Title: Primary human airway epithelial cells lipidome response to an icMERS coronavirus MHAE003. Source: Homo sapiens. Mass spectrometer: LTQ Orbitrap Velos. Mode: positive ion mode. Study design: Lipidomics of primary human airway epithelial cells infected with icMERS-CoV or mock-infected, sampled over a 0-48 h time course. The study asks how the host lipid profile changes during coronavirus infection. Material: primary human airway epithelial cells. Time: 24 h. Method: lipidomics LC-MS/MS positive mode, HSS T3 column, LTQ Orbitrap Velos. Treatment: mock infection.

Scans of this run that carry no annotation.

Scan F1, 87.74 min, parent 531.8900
mz,intensity
345.390,100
514.583,53
515.535,49
447.204,40
473.473,20
471.540,19
273.298,17
399.948,12
443.433,12
474.446,12
376.454,11
472.508,10
446.477,8
385.438,8
274.156,7
497.495,7
499.293,7
167.216,7

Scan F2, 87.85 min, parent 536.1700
mz,intensity
299.062,100
149.045,53
281.051,52
417.857,44
415.036,28
344.976,27
476.870,20
167.055,20
359.028,16
320.919,13
358.844,13
223.063,9
221.084,9
322.914,7
302.909,7
341.018,7
239.094,6
451.863,5

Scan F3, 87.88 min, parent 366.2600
mz,intensity
154.120,100
268.298,47
348.324,31
284.297,24
348.217,22
168.896,20
111.103,19
144.058,18
97.101,17
229.206,17

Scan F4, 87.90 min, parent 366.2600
mz,intensity
348.430,100
349.318,67
309.269,20
282.185,19
308.346,17
281.222,15
324.379,13
347.713,11
322.919,10
223.160,10
339.352,9
288.331,9
179.008,8
260.075,8
278.154,8
323.745,7
310.387,7
307.346,7

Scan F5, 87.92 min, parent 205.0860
mz,intensity
149.165,100
187.023,45
147.075,31
164.153,16
182.220,13
121.162,12
194.108,9
190.127,4
173.942,4

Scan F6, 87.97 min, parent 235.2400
mz,intensity
138.160,100
193.158,64
153.141,35
218.267,31
175.226,31
136.088,22
176.202,11
194.104,7
138.910,6
115.031,6
137.109,6
113.132,5
163.158,5
111.146,4
106.948,3
205.167,3

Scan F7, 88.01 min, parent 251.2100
mz,intensity
169.018,100
175.174,82
155.173,77
223.264,66
195.189,65
125.010,65
108.146,39
120.163,34
190.238,28
126.141,27
156.115,25
172.990,24

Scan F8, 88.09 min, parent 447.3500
mz,intensity
289.219,100
141.168,59
431.370,44
429.481,38
307.349,29
430.723,21
85.083,19
362.335,13
235.289,12
389.365,9
387.432,7
287.961,6
363.199,6
411.708,4
290.226,4
373.140,4
439.103,3
390.339,2

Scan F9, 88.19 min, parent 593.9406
mz,intensity
419.853,100
310.311,90
360.839,46
327.338,29
478.868,18
309.328,17
476.872,15
417.855,15
109.100,13
95.086,12
577.125,11
322.918,10
576.641,9
479.286,7
133.087,7
576.348,7
273.082,7
182.810,7

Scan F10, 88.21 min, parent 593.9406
mz,intensity
534.008,100
420.055,15
576.669,12
575.685,8
535.054,6
536.154,6
489.965,6
585.254,4
477.159,3
577.606,3
509.430,3
550.234,2
519.939,2

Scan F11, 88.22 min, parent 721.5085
mz,intensity
184.073,100
185.076,10
595.345,4
716.209,3
291.231,3
138.968,2
293.842,2
334.092,2
478.682,2
199.246,2
156.051,2

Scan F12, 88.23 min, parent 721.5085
mz,intensity
595.651,100
703.945,95
184.154,83
704.993,75
661.800,60
663.297,58
636.323,51
465.869,51
597.775,51
660.865,43
703.105,40
678.773,38
637.247,34
649.758,29
685.885,28
623.800,27
527.540,24
679.744,22

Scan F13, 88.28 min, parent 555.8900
mz,intensity
539.627,100
538.589,99
537.536,88
496.343,61
495.346,44
471.324,41
498.405,36
371.392,27
497.538,26
512.384,24
439.415,19
470.418,18
511.450,14
425.524,13
456.139,13
494.508,13
527.775,11
513.374,11

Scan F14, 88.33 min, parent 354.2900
mz,intensity
103.102,100
175.104,61
337.388,39
175.868,5
174.140,4
335.344,2

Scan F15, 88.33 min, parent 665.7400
mz,intensity
665.737,100
352.394,14
646.722,7
647.727,4
353.397,4
356.388,1
419.852,1
478.869,1

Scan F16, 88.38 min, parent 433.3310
mz,intensity
98.984,100
392.853,12
360.838,11
162.008,9
178.028,6
260.963,6
109.101,5
149.022,5
123.081,5
208.954,5
226.941,5
193.902,4
95.087,4
300.940,4
116.037,4
159.921,4
133.913,4
140.954,4

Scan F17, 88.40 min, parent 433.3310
mz,intensity
416.402,100
417.412,73
323.077,56
376.181,38
321.108,26
322.002,25
325.090,23
324.052,21
374.362,19
349.139,16
335.137,15
392.399,13
398.285,13
389.412,13
377.948,13
350.106,11
318.201,11
329.094,11

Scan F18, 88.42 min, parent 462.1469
mz,intensity
445.271,100
444.461,17
443.503,10
402.387,10
377.309,9
404.409,9
453.786,5
388.398,4
403.308,3
446.305,3
418.486,3
417.773,2
405.353,2
447.168,2

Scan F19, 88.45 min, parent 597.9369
mz,intensity
581.543,100
580.537,89
579.628,73
513.067,71
538.516,41
537.416,40
540.622,26
428.328,22
539.673,20
467.396,17
371.335,17
309.198,15
509.518,14
554.635,14
549.762,13
526.540,13
505.878,11
582.144,10

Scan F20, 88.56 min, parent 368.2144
mz,intensity
349.756,100
326.377,57
287.209,55
324.303,47
322.301,46
254.318,39
284.101,39
312.293,31
283.283,30
336.803,27
333.127,26
297.871,24
206.216,22
352.275,22
114.063,21
335.363,21
282.214,20
209.204,20

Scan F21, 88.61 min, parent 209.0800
mz,intensity
191.100,100
149.082,64
167.060,44
152.160,26
181.165,7
165.023,6
163.159,5
168.003,4
150.107,3
180.095,3

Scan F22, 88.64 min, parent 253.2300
mz,intensity
235.289,100
196.225,71
236.291,47
138.142,43
154.188,26
153.186,19
210.986,19
139.144,15
140.160,13
195.248,10
196.901,8
182.032,5
155.188,4
98.134,2

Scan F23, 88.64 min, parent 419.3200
mz,intensity
360.839,100
149.023,38
359.837,4
378.852,3
335.834,2
140.104,2
318.967,2

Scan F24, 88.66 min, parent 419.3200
mz,intensity
275.150,100
127.137,43
293.232,30
359.355,11
149.042,8
402.490,8
276.066,6
360.697,5
334.263,4
357.335,3
330.347,3
345.399,2
319.380,2

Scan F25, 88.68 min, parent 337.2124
mz,intensity
319.347,100
277.246,31
320.358,19
279.239,15
253.077,14
240.042,9
179.075,6
153.122,6
295.282,6
238.294,6
205.112,4
278.305,4
266.237,4
235.222,4
263.331,3
255.169,3
260.144,3
223.226,3

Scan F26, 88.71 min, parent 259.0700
mz,intensity
162.166,100
185.107,94
217.228,52
240.295,39
229.195,37
242.302,27
200.200,26
215.135,19
213.239,18
231.293,14
203.217,14
201.202,12
129.149,12
216.145,10
229.951,9
144.115,8
171.181,8
174.155,6

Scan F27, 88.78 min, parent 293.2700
mz,intensity
236.212,100
164.143,96
138.128,80
153.138,60
124.112,59
178.159,52
221.201,48
250.227,40
98.096,31
276.244,24
140.143,22
179.154,17
139.123,15
181.169,14
141.139,13
193.170,13
233.202,11
275.194,7

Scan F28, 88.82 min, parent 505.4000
mz,intensity
487.588,100
488.597,32
497.097,26
447.468,26
445.429,19
461.467,14
469.741,14
420.360,13
463.349,12
417.266,9
418.333,8
363.264,8
343.199,7
446.428,6
477.565,6
459.672,6
448.404,6
489.284,6

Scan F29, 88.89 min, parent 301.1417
mz,intensity
283.228,100
241.193,31
190.164,24
245.169,21
129.126,20
284.293,20
282.264,19
213.261,15
185.225,12
242.099,12
257.287,9
236.280,8
221.206,8
253.016,7
194.097,7
171.078,7
211.248,6
165.189,6

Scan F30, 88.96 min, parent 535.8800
mz,intensity
299.062,100
417.857,61
149.045,53
281.051,52
476.870,31
415.037,29
344.976,27
167.056,20
320.919,19
358.843,18
359.029,14
221.084,9
223.063,9
302.909,8
392.850,8
322.915,7
239.095,7
451.864,6

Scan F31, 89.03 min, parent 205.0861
mz,intensity
163.058,100
187.205,44
163.915,18
160.968,10
84.000,9
87.107,8
135.144,5
89.933,5
131.104,3

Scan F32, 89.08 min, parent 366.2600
mz,intensity
154.120,100
348.313,26
95.085,22
348.219,21
205.204,21
284.294,19
314.259,18

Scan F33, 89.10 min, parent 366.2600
mz,intensity
348.383,100
308.296,23
309.306,13
154.198,12
263.309,8
322.398,8
324.286,7
211.942,5
169.058,5
336.852,5
281.317,5
357.897,4
310.306,4
208.148,4
295.128,3
346.019,3
284.258,3
228.289,3

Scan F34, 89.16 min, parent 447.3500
mz,intensity
289.309,100
141.118,63
431.267,54
429.490,39
307.334,32
430.485,10
387.462,9
362.051,7
389.321,7
149.147,6
438.994,6
308.279,4
375.458,3
316.312,3
432.478,3
290.113,3
364.355,3
386.844,3

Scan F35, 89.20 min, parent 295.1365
mz,intensity
277.346,100
198.247,9
249.248,9
239.244,5
165.928,4
213.270,4
250.185,3
234.174,3
195.207,3
240.040,3
264.129,2
193.238,2
126.055,2
209.178,2

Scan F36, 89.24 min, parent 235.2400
mz,intensity
118.147,100
192.947,15
153.075,6
176.158,2

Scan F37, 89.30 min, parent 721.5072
mz,intensity
703.770,100
661.707,86
704.703,73
636.455,60
184.137,60
595.573,44
597.730,38
703.028,38
663.832,37
662.988,32
678.031,28
679.714,26
622.691,23
605.334,20
505.672,20
657.924,17
523.709,17
577.724,17

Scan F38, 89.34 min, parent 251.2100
mz,intensity
233.237,100
194.246,89
234.218,61
124.118,35
180.191,23
117.150,12
152.199,10
175.155,7
169.198,5
235.076,5
187.210,4
149.156,3
108.108,3
167.198,3
124.953,3
122.154,3
181.225,3
114.148,2

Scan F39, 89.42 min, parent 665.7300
mz,intensity
665.736,100
352.393,12
646.721,5
647.726,4
353.397,4
356.387,1
419.853,1

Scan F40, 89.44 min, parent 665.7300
mz,intensity
609.594,100
647.911,59
646.996,46
608.582,26
648.793,23
553.498,13
630.805,12
607.389,9
610.899,5
552.525,5

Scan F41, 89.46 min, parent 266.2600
mz,intensity
209.240,100
167.206,86
166.172,65
208.142,24
152.193,20
151.129,11
195.214,6
210.071,5
153.109,4
168.037,3
170.207,3
250.188,3
224.230,3

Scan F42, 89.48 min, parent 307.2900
mz,intensity
138.178,100
289.303,73
290.308,63
153.193,33
192.178,14
179.214,13
236.059,13
170.190,13
265.303,10
251.293,8
264.208,5
248.118,5
208.205,5
224.267,4
137.154,4
274.261,3
234.256,3
236.894,3

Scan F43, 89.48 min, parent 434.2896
mz,intensity
98.984,100
210.950,17
178.026,8
162.008,8
133.982,6
106.913,5
308.209,5
420.436,5
394.448,5
91.125,5
93.990,5
120.093,5
323.095,5
248.114,5
241.837,5
341.370,4
336.273,4
97.915,4

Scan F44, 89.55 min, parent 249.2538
mz,intensity
132.153,100
192.226,3

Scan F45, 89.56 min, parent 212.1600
mz,intensity
155.190,100
154.174,87
194.239,59
126.122,47
152.187,46
156.142,10
115.010,5
170.986,4
111.153,4
141.149,3
127.144,3
156.822,3

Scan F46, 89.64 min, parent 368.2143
mz,intensity
132.155,100
350.423,12
308.298,5
351.415,5
283.304,4
310.270,3
349.656,3
309.278,2
284.335,2

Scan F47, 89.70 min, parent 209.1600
mz,intensity
191.100,100
149.074,62
167.056,44
191.992,23
153.151,7
150.057,7
163.189,5
137.046,3
111.124,2
127.131,2

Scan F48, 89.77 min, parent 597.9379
mz,intensity
580.736,100
537.791,67
581.769,50
513.365,49
579.931,43
554.000,28
539.604,27
538.548,27
562.636,24
540.477,17
526.739,15
516.142,12
477.757,12
481.753,11
437.370,10
588.798,10
569.467,8
353.379,8

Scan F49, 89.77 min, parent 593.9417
mz,intensity
310.310,100
419.852,81
360.839,40
327.338,31
309.326,26
577.133,24
474.879,18
492.881,18
417.853,15
109.101,15
352.397,14
478.861,14
333.882,11
486.996,11
207.172,11
97.100,11
518.740,10
139.154,9

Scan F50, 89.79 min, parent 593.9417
mz,intensity
576.728,100
575.705,96
585.293,91
534.346,70
577.410,41
533.490,37
535.658,31
586.351,24
509.004,23
475.410,20
509.660,13
558.445,13
547.258,13
536.635,12
511.544,12
420.028,12
549.515,11
552.316,11

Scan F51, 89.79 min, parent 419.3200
mz,intensity
360.839,100
149.023,28
359.843,3
335.830,3
378.852,3

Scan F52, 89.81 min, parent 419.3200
mz,intensity
275.130,100
127.106,46
401.449,24
293.311,21
149.056,15
359.345,14
85.089,12
402.426,10
361.120,4
363.320,3
334.194,3
375.323,3
384.458,3
377.410,3
276.083,2
383.453,2
225.271,2
357.282,2

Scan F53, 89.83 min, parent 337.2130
mz,intensity
319.357,100
320.357,29
279.290,22
295.108,16
249.279,12
301.345,9
253.182,9
238.280,7
155.181,5
221.268,5
278.339,4
281.278,4
213.164,4
275.220,4
223.064,4
197.149,4
123.114,4
161.960,4

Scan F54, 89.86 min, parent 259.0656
mz,intensity
185.147,100
202.162,66
217.168,64
203.230,31
225.131,22
201.207,16
144.174,11
127.084,9
124.143,9
138.183,7
86.104,6
172.187,6
227.080,5
228.179,5
244.887,5
183.236,5

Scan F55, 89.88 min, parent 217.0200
mz,intensity
217.018,100
155.070,6
158.947,5
173.081,3
157.934,3
158.012,2
111.044,2
114.092,1
157.097,1
98.975,1
125.060,1
199.097,1
174.971,1
174.149,1
189.091,1
175.984,1
112.076,1
175.113,1

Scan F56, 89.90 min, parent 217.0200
mz,intensity
157.139,100
158.017,70
173.097,69
199.165,56
176.035,22
175.088,14
156.180,10
95.095,5
130.140,4
102.031,4
176.844,4
159.210,3

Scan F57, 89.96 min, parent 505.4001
mz,intensity
497.158,100
447.407,47
445.459,46
488.581,33
446.506,25
420.452,22
417.476,21
469.653,19
332.375,18
403.432,17
489.334,16
477.900,15
281.260,14
464.450,14
463.550,14
491.032,12
388.245,12
448.271,10

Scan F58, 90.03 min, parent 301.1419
mz,intensity
283.339,100
245.301,52
284.330,29
241.235,26
219.205,20
259.320,18
256.311,16
218.230,12
177.177,11
137.129,11
243.239,10
257.316,7
186.197,7
112.120,6
217.122,6
133.148,5
239.295,5
201.194,5

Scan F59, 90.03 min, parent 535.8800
mz,intensity
476.870,100
299.062,83
417.857,47
281.051,41
415.036,39
149.045,32
320.919,13
451.862,13
167.055,12
359.028,12
434.860,10
344.977,10
358.844,8
322.914,8
503.108,8
223.063,8
302.908,8
419.853,7
